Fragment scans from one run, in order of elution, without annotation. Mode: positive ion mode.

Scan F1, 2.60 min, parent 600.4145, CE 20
{173.132, 100}
{223.149, 85}
{145.101, 81}
{121.100, 75}
{221.156, 71}
{261.162, 69}
{119.087, 68}
{109.103, 67}
{171.118, 64}
{157.100, 62}

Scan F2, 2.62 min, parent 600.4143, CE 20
{209.133, 100}
{145.108, 100}
{221.160, 96}
{169.107, 88}
{209.211, 85}
{195.118, 85}
{157.101, 84}
{133.100, 84}
{171.119, 82}
{119.089, 81}

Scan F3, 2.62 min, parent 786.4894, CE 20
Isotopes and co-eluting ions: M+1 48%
{277.178, 100}
{645.474, 68}
{613.445, 61}
{646.480, 32}
{614.449, 28}
{786.489, 28}
{137.059, 19}
{278.185, 14}
{754.464, 10}
{137.064, 7}

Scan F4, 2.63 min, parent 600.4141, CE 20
{273.175, 100}
{221.155, 84}
{145.105, 70}
{368.243, 62}
{159.122, 53}
{305.174, 53}
{119.086, 52}
{175.145, 51}
{583.430, 51}
{165.092, 50}

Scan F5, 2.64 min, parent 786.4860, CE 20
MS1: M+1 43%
{277.179, 100}
{613.446, 72}
{645.485, 61}
{645.442, 42}
{614.452, 37}
{646.473, 19}
{278.181, 15}
{137.068, 15}
{193.122, 10}
{320.228, 10}

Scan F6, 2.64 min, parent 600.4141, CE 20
{197.134, 100}
{221.157, 73}
{157.104, 70}
{133.107, 52}
{195.116, 46}
{159.124, 42}
{171.116, 40}
{119.082, 37}
{255.172, 36}
{107.087, 33}

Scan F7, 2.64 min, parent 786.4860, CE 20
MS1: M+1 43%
{277.181, 100}
{645.477, 64}
{613.461, 41}
{645.450, 33}
{613.426, 33}
{614.447, 30}
{646.497, 25}
{754.466, 19}
{249.190, 18}
{278.180, 15}

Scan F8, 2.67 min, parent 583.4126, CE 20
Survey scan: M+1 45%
{428.282, 100}
{583.405, 98}
{221.155, 79}
{491.348, 72}
{119.088, 61}
{169.101, 37}
{209.143, 32}
{492.369, 32}
{247.148, 29}
{151.078, 28}

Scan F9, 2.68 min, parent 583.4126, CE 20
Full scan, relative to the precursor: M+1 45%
{583.404, 100}
{491.352, 59}
{145.101, 46}
{165.096, 32}
{171.125, 32}
{497.975, 32}
{209.138, 31}
{147.081, 29}
{177.119, 28}
{151.073, 23}

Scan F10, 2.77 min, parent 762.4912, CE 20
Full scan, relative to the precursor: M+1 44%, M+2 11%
{277.183, 100}
{621.471, 89}
{589.446, 68}
{622.481, 32}
{590.451, 31}
{762.481, 28}
{278.185, 24}
{231.180, 19}
{249.183, 13}
{203.179, 10}

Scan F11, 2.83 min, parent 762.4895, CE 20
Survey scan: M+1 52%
{589.430, 100}
{277.179, 84}
{621.477, 60}
{621.450, 49}
{137.063, 26}
{622.474, 24}
{730.471, 18}
{278.188, 18}
{762.486, 17}
{163.974, 16}

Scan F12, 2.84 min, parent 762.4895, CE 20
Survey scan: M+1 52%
{589.448, 100}
{277.186, 67}
{621.470, 61}
{277.169, 47}
{203.164, 38}
{137.063, 27}
{590.450, 27}
{278.189, 21}
{762.484, 21}
{622.458, 20}

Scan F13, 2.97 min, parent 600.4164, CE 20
{221.154, 100}
{131.079, 79}
{151.071, 73}
{240.924, 65}
{157.093, 54}
{160.092, 51}
{145.099, 46}
{268.178, 45}
{203.147, 40}
{195.111, 38}

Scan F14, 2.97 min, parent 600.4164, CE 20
{221.156, 100}
{165.089, 44}
{157.101, 33}
{197.136, 31}
{211.144, 30}
{133.103, 29}
{145.101, 29}
{137.092, 27}
{119.087, 26}
{160.087, 18}

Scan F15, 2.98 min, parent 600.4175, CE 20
{221.158, 100}
{249.163, 58}
{211.143, 56}
{189.124, 56}
{171.114, 51}
{145.103, 51}
{165.091, 47}
{157.102, 47}
{213.162, 42}
{158.113, 40}

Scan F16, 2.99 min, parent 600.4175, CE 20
{221.157, 100}
{121.101, 62}
{324.211, 50}
{173.126, 37}
{197.133, 36}
{105.071, 33}
{133.100, 33}
{165.092, 33}
{131.084, 32}
{145.102, 29}

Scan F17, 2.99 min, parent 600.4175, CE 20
{221.157, 100}
{159.122, 56}
{121.104, 53}
{183.117, 49}
{157.105, 47}
{131.086, 44}
{201.153, 42}
{165.093, 41}
{145.105, 38}
{222.126, 28}

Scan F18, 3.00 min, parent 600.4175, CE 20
{221.154, 100}
{157.103, 53}
{159.116, 48}
{165.091, 47}
{145.102, 41}
{119.087, 34}
{197.137, 31}
{133.103, 31}
{171.119, 29}
{223.152, 29}

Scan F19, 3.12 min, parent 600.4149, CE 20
{221.159, 100}
{247.168, 67}
{165.092, 53}
{145.108, 50}
{234.127, 47}
{221.135, 45}
{189.128, 41}
{143.092, 40}
{157.096, 39}
{171.121, 39}

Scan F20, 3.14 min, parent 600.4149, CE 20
{221.151, 100}
{165.095, 52}
{507.340, 43}
{186.143, 28}
{143.087, 25}
{160.090, 25}
{119.088, 24}
{167.106, 21}
{313.205, 19}
{171.120, 19}

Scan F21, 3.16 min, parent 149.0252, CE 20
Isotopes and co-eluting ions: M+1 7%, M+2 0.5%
{104.504, 100}
{129.580, 100}

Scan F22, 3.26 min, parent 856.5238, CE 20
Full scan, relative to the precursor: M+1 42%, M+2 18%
{335.263, 100}
{335.243, 65}
{336.257, 53}
{261.219, 42}
{561.284, 38}
{838.584, 38}
{241.207, 34}
{595.474, 33}
{243.204, 31}
{562.285, 26}

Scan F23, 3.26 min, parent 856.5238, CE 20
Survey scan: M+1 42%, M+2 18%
{335.264, 100}
{261.225, 53}
{856.520, 27}
{613.481, 23}
{109.105, 18}
{336.268, 18}
{477.348, 18}
{184.079, 17}
{213.168, 15}
{336.253, 15}

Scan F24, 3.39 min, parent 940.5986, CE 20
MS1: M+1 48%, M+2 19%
{599.462, 100}
{609.606, 42}
{335.260, 41}
{369.319, 41}
{600.471, 27}
{581.462, 15}
{582.467, 13}
{321.248, 13}
{173.127, 12}
{259.206, 11}

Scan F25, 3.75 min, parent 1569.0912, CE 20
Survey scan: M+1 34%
{613.480, 100}
{792.556, 61}
{614.483, 57}
{793.560, 47}
{335.257, 43}
{595.467, 18}
{794.562, 16}
{615.485, 13}
{337.270, 12}
{336.261, 12}

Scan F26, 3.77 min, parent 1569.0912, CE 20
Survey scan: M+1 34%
{613.480, 100}
{792.560, 69}
{614.484, 58}
{793.565, 51}
{335.258, 43}
{595.471, 16}
{794.565, 14}
{615.486, 14}
{337.272, 12}
{336.259, 11}

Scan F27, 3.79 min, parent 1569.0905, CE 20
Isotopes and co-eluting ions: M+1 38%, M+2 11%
{613.480, 100}
{792.557, 68}
{614.483, 60}
{793.560, 51}
{335.256, 42}
{794.562, 17}
{595.469, 13}
{615.485, 12}
{336.260, 11}
{337.271, 11}

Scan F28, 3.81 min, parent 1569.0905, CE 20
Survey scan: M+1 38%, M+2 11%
{613.479, 100}
{792.558, 71}
{614.482, 62}
{793.563, 54}
{335.256, 40}
{595.468, 18}
{794.565, 17}
{615.482, 12}
{336.262, 8}
{337.271, 8}

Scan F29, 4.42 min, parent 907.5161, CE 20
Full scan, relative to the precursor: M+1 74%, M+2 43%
{569.201, 100}
{629.221, 76}
{570.203, 50}
{630.222, 41}
{597.195, 33}
{907.517, 26}
{571.204, 24}
{631.222, 19}
{628.216, 17}
{598.198, 16}

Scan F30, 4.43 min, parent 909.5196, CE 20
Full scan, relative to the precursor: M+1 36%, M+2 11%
{570.202, 100}
{569.200, 94}
{630.224, 80}
{629.220, 70}
{571.203, 55}
{631.221, 45}
{598.197, 32}
{597.197, 31}
{909.524, 23}
{599.196, 17}

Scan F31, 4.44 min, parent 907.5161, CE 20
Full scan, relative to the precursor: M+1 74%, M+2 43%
{569.200, 100}
{629.221, 77}
{570.203, 50}
{630.223, 41}
{597.194, 32}
{907.517, 26}
{571.203, 21}
{598.197, 19}
{628.216, 18}
{631.220, 17}

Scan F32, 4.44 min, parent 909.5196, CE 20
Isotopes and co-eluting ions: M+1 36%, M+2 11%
{570.203, 100}
{569.201, 94}
{630.223, 86}
{629.218, 75}
{571.202, 58}
{631.223, 44}
{598.196, 36}
{597.192, 30}
{909.522, 28}
{599.195, 19}

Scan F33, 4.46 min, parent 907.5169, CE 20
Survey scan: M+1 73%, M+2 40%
{569.200, 100}
{629.222, 79}
{570.204, 50}
{630.224, 43}
{597.195, 30}
{907.519, 28}
{571.202, 24}
{628.215, 19}
{631.224, 17}
{598.196, 16}

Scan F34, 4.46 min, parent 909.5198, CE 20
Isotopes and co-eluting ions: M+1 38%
{570.202, 100}
{569.201, 90}
{630.222, 86}
{629.220, 68}
{571.203, 57}
{631.223, 47}
{598.198, 32}
{597.195, 32}
{909.519, 25}
{599.197, 19}

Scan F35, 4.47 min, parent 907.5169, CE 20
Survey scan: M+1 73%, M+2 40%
{569.200, 100}
{629.221, 81}
{570.203, 50}
{630.222, 46}
{597.196, 33}
{907.517, 29}
{571.203, 25}
{628.212, 21}
{631.222, 20}
{598.199, 17}

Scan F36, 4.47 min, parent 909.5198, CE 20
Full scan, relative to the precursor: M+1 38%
{570.203, 100}
{569.202, 84}
{630.223, 79}
{629.219, 69}
{571.202, 55}
{631.220, 45}
{598.200, 28}
{597.196, 26}
{909.520, 23}
{599.196, 17}

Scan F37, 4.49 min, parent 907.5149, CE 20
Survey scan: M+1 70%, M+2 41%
{569.200, 100}
{629.221, 73}
{570.204, 51}
{630.223, 45}
{597.194, 31}
{907.515, 29}
{571.200, 23}
{631.224, 20}
{628.214, 18}
{598.198, 17}

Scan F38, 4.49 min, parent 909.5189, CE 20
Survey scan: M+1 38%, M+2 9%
{570.203, 100}
{569.200, 84}
{630.223, 77}
{629.221, 69}
{571.201, 55}
{631.223, 44}
{598.195, 30}
{597.194, 28}
{909.521, 24}
{599.196, 17}

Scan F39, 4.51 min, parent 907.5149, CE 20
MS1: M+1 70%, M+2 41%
{569.202, 100}
{629.223, 88}
{570.204, 56}
{630.225, 45}
{597.199, 34}
{907.517, 32}
{571.203, 23}
{628.215, 22}
{598.204, 15}
{631.227, 15}

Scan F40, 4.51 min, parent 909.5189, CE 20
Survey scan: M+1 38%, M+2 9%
{570.205, 100}
{569.202, 87}
{630.224, 83}
{629.222, 68}
{571.204, 54}
{631.222, 42}
{598.197, 29}
{909.517, 26}
{597.195, 26}
{632.229, 13}

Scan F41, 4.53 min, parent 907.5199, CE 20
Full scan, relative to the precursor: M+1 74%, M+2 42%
{569.202, 100}
{629.220, 96}
{570.206, 50}
{630.227, 44}
{907.516, 39}
{597.198, 27}
{571.204, 21}
{628.214, 17}
{598.202, 16}
{631.215, 12}

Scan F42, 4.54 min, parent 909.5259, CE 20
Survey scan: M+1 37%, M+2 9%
{570.207, 100}
{569.205, 92}
{630.223, 72}
{629.229, 68}
{571.202, 51}
{631.223, 46}
{630.250, 32}
{597.206, 24}
{909.528, 22}
{598.206, 21}

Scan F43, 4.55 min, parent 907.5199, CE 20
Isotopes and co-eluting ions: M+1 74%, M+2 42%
{569.206, 100}
{629.216, 59}
{630.226, 48}
{570.204, 46}
{907.520, 44}
{629.243, 36}
{597.197, 33}
{628.213, 24}
{631.231, 20}
{571.207, 19}

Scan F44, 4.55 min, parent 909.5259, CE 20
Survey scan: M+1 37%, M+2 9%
{630.227, 100}
{570.204, 95}
{569.207, 76}
{629.223, 52}
{631.218, 48}
{571.203, 36}
{598.201, 29}
{629.244, 19}
{599.187, 18}
{631.155, 14}

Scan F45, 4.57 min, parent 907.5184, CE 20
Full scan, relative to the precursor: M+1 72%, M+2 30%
{569.211, 100}
{570.212, 59}
{630.223, 57}
{629.215, 48}
{597.199, 32}
{629.244, 28}
{628.205, 21}
{570.182, 17}
{907.521, 16}
{571.206, 13}

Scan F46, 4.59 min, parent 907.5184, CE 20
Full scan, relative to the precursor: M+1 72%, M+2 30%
{569.189, 100}
{629.230, 91}
{570.217, 78}
{569.214, 57}
{629.196, 52}
{630.222, 52}
{598.201, 38}
{571.212, 33}
{907.511, 24}
{630.254, 24}

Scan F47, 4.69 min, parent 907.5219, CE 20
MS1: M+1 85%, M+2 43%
{629.223, 100}
{569.201, 76}
{570.207, 39}
{628.216, 37}
{630.220, 29}
{631.226, 18}
{571.198, 14}
{907.510, 13}
{630.245, 10}
{601.217, 8}

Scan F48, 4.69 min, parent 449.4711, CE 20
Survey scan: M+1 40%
{123.120, 100}
{109.103, 62}
{111.114, 42}
{127.135, 22}
{192.143, 21}
{125.130, 21}
{100.084, 20}
{163.147, 19}
{171.178, 17}
{349.285, 16}

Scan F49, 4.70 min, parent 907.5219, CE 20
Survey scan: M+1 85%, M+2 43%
{629.222, 100}
{569.204, 80}
{630.224, 53}
{628.218, 50}
{570.204, 41}
{571.203, 19}
{907.526, 18}
{541.216, 16}
{631.226, 15}
{570.231, 14}

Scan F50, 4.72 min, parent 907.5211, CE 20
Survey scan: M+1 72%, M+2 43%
{629.221, 100}
{569.202, 76}
{630.224, 57}
{628.214, 48}
{570.207, 36}
{541.204, 21}
{907.527, 20}
{631.227, 17}
{571.186, 9}
{601.225, 8}

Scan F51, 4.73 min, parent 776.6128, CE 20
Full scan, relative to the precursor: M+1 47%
{664.626, 100}
{665.624, 40}
{666.635, 7}
{184.076, 6}
{298.260, 6}
{666.607, 4}
{298.283, 4}
{646.607, 4}
{263.252, 4}
{280.265, 3}

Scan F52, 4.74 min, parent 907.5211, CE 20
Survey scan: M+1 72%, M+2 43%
{629.220, 100}
{569.201, 79}
{630.225, 51}
{570.201, 41}
{628.219, 30}
{571.200, 19}
{541.214, 17}
{907.524, 17}
{879.519, 12}
{601.236, 9}

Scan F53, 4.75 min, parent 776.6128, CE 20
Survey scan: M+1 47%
{664.627, 100}
{665.625, 41}
{666.617, 10}
{646.610, 9}
{280.263, 8}
{298.276, 7}
{184.068, 6}
{262.247, 6}
{263.227, 5}
{651.672, 5}

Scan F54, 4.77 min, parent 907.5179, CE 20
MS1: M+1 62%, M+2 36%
{629.214, 100}
{569.218, 54}
{628.212, 51}
{630.219, 43}
{569.192, 35}
{570.207, 30}
{631.230, 27}
{573.224, 12}
{630.248, 12}
{819.503, 10}

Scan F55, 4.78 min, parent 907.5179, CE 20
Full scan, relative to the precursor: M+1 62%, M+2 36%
{569.199, 100}
{629.209, 64}
{629.235, 62}
{630.211, 56}
{628.213, 43}
{570.204, 37}
{571.204, 25}
{907.526, 20}
{630.247, 19}
{601.217, 15}

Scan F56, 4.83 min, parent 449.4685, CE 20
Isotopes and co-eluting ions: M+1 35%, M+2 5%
{111.113, 100}
{109.103, 60}
{207.205, 51}
{239.240, 35}
{127.112, 19}
{123.114, 17}
{155.140, 16}
{110.097, 13}
{137.138, 12}
{109.094, 11}

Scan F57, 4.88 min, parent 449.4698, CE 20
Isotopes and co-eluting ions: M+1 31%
{187.072, 100}
{339.203, 97}
{163.147, 43}
{125.137, 42}
{157.104, 42}
{225.122, 31}
{123.119, 25}
{193.111, 25}
{407.416, 25}
{109.105, 22}

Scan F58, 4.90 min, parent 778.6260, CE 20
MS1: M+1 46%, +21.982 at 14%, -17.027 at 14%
{666.637, 100}
{667.629, 46}
{667.650, 22}
{300.290, 17}
{184.074, 17}
{668.643, 12}
{282.282, 11}
{265.255, 4}
{301.287, 4}
{648.624, 4}

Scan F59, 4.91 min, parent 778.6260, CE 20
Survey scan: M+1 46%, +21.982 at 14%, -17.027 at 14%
{666.639, 100}
{667.641, 50}
{184.072, 13}
{667.612, 11}
{668.642, 10}
{300.288, 9}
{264.269, 7}
{282.290, 5}
{265.252, 4}
{282.277, 4}

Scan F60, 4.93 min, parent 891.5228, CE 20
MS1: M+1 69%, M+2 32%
{615.240, 100}
{614.237, 78}
{555.213, 59}
{556.227, 44}
{616.248, 41}
{891.517, 36}
{555.235, 28}
{583.214, 21}
{616.214, 17}
{617.240, 13}

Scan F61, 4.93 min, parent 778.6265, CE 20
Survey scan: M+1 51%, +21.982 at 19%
{666.633, 100}
{667.638, 40}
{184.072, 24}
{668.637, 8}
{282.274, 8}
{666.583, 5}
{648.620, 5}
{300.294, 5}
{282.293, 4}
{283.280, 4}

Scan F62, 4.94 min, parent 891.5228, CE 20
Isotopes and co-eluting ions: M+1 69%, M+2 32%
{555.214, 100}
{614.224, 96}
{615.241, 90}
{583.203, 69}
{616.225, 58}
{556.227, 54}
{891.534, 49}
{555.240, 48}
{614.243, 46}
{557.209, 40}

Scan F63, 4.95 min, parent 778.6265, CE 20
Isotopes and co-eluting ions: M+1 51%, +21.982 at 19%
{666.629, 100}
{184.073, 64}
{667.634, 37}
{667.667, 16}
{300.279, 14}
{597.478, 14}
{282.276, 10}
{264.268, 5}
{262.259, 4}
{630.590, 3}

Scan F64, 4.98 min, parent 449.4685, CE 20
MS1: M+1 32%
{109.097, 100}
{428.368, 74}
{123.119, 64}
{109.104, 56}
{449.468, 54}
{151.144, 52}
{111.119, 50}
{137.131, 44}
{363.661, 39}
{431.448, 35}

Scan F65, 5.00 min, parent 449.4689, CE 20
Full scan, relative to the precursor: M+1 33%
{139.157, 100}
{123.114, 76}
{123.126, 67}
{109.104, 66}
{111.117, 61}
{431.454, 31}
{110.105, 24}
{141.162, 22}
{281.276, 17}
{125.128, 15}

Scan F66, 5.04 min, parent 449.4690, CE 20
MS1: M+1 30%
{109.101, 100}
{111.118, 34}
{125.135, 29}
{207.226, 25}
{239.238, 23}
{235.239, 17}
{110.096, 14}
{110.103, 13}
{449.467, 13}
{123.112, 11}

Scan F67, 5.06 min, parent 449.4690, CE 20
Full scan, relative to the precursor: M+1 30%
{269.276, 100}
{112.121, 76}
{123.117, 62}
{431.475, 60}
{109.098, 59}
{291.300, 47}
{104.138, 41}
{267.273, 35}
{241.837, 34}
{125.132, 31}

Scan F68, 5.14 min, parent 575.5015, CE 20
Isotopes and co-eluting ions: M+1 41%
{575.495, 100}
{109.102, 21}
{163.152, 15}
{135.115, 12}
{123.107, 10}
{189.169, 8}
{263.233, 5}
{123.116, 5}
{210.227, 4}
{263.253, 4}

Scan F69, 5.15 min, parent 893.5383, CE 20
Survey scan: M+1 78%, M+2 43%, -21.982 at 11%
{555.222, 100}
{615.242, 84}
{556.226, 50}
{616.243, 46}
{614.235, 39}
{893.538, 33}
{557.225, 24}
{583.219, 23}
{617.241, 15}
{584.222, 13}

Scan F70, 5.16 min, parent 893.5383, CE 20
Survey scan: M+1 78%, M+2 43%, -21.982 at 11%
{555.222, 100}
{615.242, 84}
{556.225, 50}
{616.244, 43}
{893.540, 38}
{614.235, 33}
{583.217, 25}
{557.225, 22}
{617.246, 18}
{584.218, 13}

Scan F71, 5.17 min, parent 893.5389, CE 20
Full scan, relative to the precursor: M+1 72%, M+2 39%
{555.221, 100}
{615.242, 88}
{556.224, 52}
{616.244, 46}
{893.540, 38}
{614.235, 36}
{583.217, 25}
{557.223, 21}
{617.243, 19}
{584.220, 14}

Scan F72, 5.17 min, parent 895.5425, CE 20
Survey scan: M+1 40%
{556.224, 100}
{616.243, 95}
{555.221, 84}
{615.239, 79}
{557.224, 54}
{617.242, 49}
{895.543, 34}
{584.218, 27}
{614.236, 21}
{583.214, 19}

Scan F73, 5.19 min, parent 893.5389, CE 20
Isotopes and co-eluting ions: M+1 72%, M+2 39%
{555.222, 100}
{615.242, 92}
{556.225, 49}
{616.244, 49}
{614.236, 42}
{893.539, 41}
{583.217, 25}
{557.225, 23}
{617.244, 20}
{584.220, 13}

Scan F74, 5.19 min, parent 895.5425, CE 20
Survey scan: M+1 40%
{556.225, 100}
{616.243, 96}
{615.241, 80}
{555.221, 76}
{557.223, 51}
{617.244, 50}
{895.541, 36}
{584.217, 26}
{614.234, 21}
{583.216, 18}

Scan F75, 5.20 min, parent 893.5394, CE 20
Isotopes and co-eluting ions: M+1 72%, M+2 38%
{555.222, 100}
{615.242, 97}
{556.226, 50}
{616.243, 50}
{614.237, 45}
{893.541, 39}
{583.218, 26}
{557.225, 22}
{617.244, 21}
{584.217, 15}

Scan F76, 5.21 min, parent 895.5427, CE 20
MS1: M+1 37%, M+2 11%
{556.225, 100}
{616.244, 97}
{615.241, 86}
{555.223, 71}
{617.243, 53}
{557.225, 53}
{895.544, 33}
{584.220, 26}
{614.236, 23}
{583.219, 19}

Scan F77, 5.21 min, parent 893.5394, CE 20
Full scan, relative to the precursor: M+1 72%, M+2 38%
{555.222, 100}
{615.242, 96}
{556.224, 49}
{616.243, 49}
{614.236, 48}
{893.540, 42}
{583.218, 25}
{557.225, 22}
{617.244, 20}
{584.220, 14}

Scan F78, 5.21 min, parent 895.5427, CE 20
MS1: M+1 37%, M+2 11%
{556.224, 100}
{616.243, 100}
{615.239, 84}
{555.222, 74}
{557.223, 55}
{617.243, 49}
{895.543, 37}
{614.236, 26}
{584.218, 26}
{583.217, 20}

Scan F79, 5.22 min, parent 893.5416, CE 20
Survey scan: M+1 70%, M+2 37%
{555.223, 100}
{615.242, 99}
{614.236, 54}
{616.244, 54}
{556.226, 49}
{893.542, 43}
{583.219, 26}
{557.224, 24}
{617.244, 21}
{584.220, 13}

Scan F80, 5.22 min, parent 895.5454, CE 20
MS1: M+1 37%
{556.225, 100}
{616.243, 98}
{615.241, 81}
{555.222, 74}
{557.224, 56}
{617.242, 50}
{895.541, 35}
{614.236, 23}
{584.220, 23}
{583.216, 18}

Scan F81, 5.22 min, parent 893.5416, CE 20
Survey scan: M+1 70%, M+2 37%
{555.223, 100}
{615.242, 94}
{616.243, 52}
{614.236, 51}
{556.225, 49}
{893.539, 41}
{583.216, 24}
{557.224, 24}
{617.244, 21}
{584.219, 14}

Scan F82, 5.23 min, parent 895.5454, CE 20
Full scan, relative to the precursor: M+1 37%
{556.225, 100}
{616.244, 99}
{615.241, 82}
{555.223, 74}
{557.224, 52}
{617.244, 52}
{895.543, 33}
{584.219, 25}
{614.238, 22}
{583.215, 20}

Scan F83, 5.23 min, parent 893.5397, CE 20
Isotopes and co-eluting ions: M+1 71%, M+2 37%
{555.222, 100}
{615.241, 100}
{614.236, 55}
{616.243, 53}
{556.226, 50}
{893.539, 40}
{583.216, 25}
{557.223, 23}
{617.243, 20}
{584.219, 14}

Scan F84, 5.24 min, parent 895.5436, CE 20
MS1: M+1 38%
{616.243, 100}
{556.225, 94}
{615.240, 83}
{555.222, 74}
{557.223, 55}
{617.243, 49}
{895.540, 37}
{584.221, 25}
{614.236, 22}
{583.215, 18}

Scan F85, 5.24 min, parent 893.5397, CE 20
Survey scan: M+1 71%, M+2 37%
{615.241, 100}
{555.222, 99}
{614.235, 57}
{616.244, 52}
{556.225, 50}
{893.541, 42}
{583.216, 24}
{617.242, 21}
{557.224, 21}
{584.219, 13}

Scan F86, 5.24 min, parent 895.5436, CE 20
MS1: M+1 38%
{616.243, 100}
{556.225, 97}
{615.240, 88}
{555.221, 75}
{557.223, 54}
{617.243, 52}
{895.545, 34}
{584.218, 26}
{614.235, 24}
{583.216, 18}

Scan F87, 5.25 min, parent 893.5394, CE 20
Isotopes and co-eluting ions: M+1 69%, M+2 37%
{615.242, 100}
{555.222, 98}
{614.236, 56}
{616.243, 54}
{556.226, 50}
{893.539, 45}
{583.217, 26}
{557.224, 25}
{617.242, 21}
{584.220, 13}

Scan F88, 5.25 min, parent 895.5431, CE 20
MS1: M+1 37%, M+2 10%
{616.243, 100}
{556.224, 91}
{615.241, 81}
{555.221, 71}
{557.224, 50}
{617.243, 48}
{895.542, 37}
{614.232, 24}
{584.220, 21}
{583.218, 18}

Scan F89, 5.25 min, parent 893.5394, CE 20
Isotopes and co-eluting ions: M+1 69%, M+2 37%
{615.242, 100}
{555.222, 99}
{614.235, 56}
{616.243, 52}
{556.224, 48}
{893.539, 41}
{583.217, 24}
{557.223, 23}
{617.243, 21}
{584.218, 14}

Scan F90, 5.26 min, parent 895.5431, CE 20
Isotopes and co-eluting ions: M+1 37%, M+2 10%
{616.243, 100}
{556.226, 100}
{615.240, 90}
{555.222, 76}
{557.224, 53}
{617.244, 51}
{895.542, 36}
{584.220, 27}
{614.234, 25}
{583.215, 18}

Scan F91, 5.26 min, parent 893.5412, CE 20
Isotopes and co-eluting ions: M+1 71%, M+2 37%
{615.242, 100}
{555.223, 96}
{614.235, 60}
{616.244, 54}
{556.225, 51}
{893.541, 43}
{583.217, 26}
{557.224, 23}
{617.243, 23}
{584.220, 12}

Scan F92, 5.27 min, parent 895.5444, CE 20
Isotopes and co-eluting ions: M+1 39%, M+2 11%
{616.243, 100}
{556.225, 98}
{615.242, 87}
{555.222, 74}
{557.224, 53}
{617.245, 52}
{895.544, 39}
{614.238, 23}
{584.219, 22}
{583.218, 20}

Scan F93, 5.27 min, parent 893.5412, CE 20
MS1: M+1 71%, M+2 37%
{555.221, 100}
{615.241, 100}
{616.242, 59}
{614.235, 58}
{556.224, 52}
{893.540, 45}
{583.216, 27}
{557.225, 23}
{617.241, 19}
{584.218, 14}

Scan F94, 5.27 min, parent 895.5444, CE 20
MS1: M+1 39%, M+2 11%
{616.243, 100}
{556.225, 95}
{615.240, 81}
{555.223, 74}
{557.226, 53}
{617.242, 52}
{895.542, 35}
{584.221, 25}
{614.235, 24}
{583.217, 19}

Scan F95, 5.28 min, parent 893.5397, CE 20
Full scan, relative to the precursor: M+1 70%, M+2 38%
{615.242, 100}
{555.222, 94}
{614.235, 62}
{616.243, 56}
{556.225, 49}
{893.538, 44}
{583.218, 24}
{617.242, 23}
{557.224, 21}
{584.220, 14}

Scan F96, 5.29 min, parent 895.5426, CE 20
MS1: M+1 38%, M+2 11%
{616.242, 100}
{556.224, 80}
{615.239, 80}
{555.220, 71}
{557.222, 53}
{617.240, 46}
{895.544, 35}
{614.234, 21}
{584.221, 21}
{583.217, 16}

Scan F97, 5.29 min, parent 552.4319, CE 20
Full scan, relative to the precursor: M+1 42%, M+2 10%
{119.082, 100}
{183.101, 88}
{342.296, 86}
{159.119, 79}
{133.099, 67}
{157.101, 64}
{197.135, 58}
{145.102, 49}
{121.103, 45}
{187.145, 43}

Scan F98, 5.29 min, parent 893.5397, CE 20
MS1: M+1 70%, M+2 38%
{615.241, 100}
{555.222, 90}
{614.235, 63}
{616.242, 52}
{556.225, 48}
{893.539, 43}
{583.217, 24}
{557.224, 22}
{617.246, 22}
{584.223, 14}

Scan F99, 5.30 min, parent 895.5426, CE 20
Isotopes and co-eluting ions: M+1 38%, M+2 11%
{616.244, 100}
{556.222, 91}
{615.241, 90}
{555.223, 69}
{557.223, 57}
{617.242, 53}
{895.543, 39}
{614.237, 23}
{558.225, 17}
{583.216, 17}

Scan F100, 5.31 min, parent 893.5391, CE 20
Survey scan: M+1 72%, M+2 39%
{615.242, 100}
{555.222, 92}
{614.234, 62}
{616.244, 53}
{556.226, 46}
{893.538, 43}
{583.217, 23}
{557.223, 18}
{617.243, 17}
{584.220, 13}

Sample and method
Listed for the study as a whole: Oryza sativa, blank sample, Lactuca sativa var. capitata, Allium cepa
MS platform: Waters Xevo G2 Q-Tof
Run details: organism: Allium cepa; tissue: leaf, stem; cultivar: Fresh red; growth med: soil (promix and vermiculite)
Data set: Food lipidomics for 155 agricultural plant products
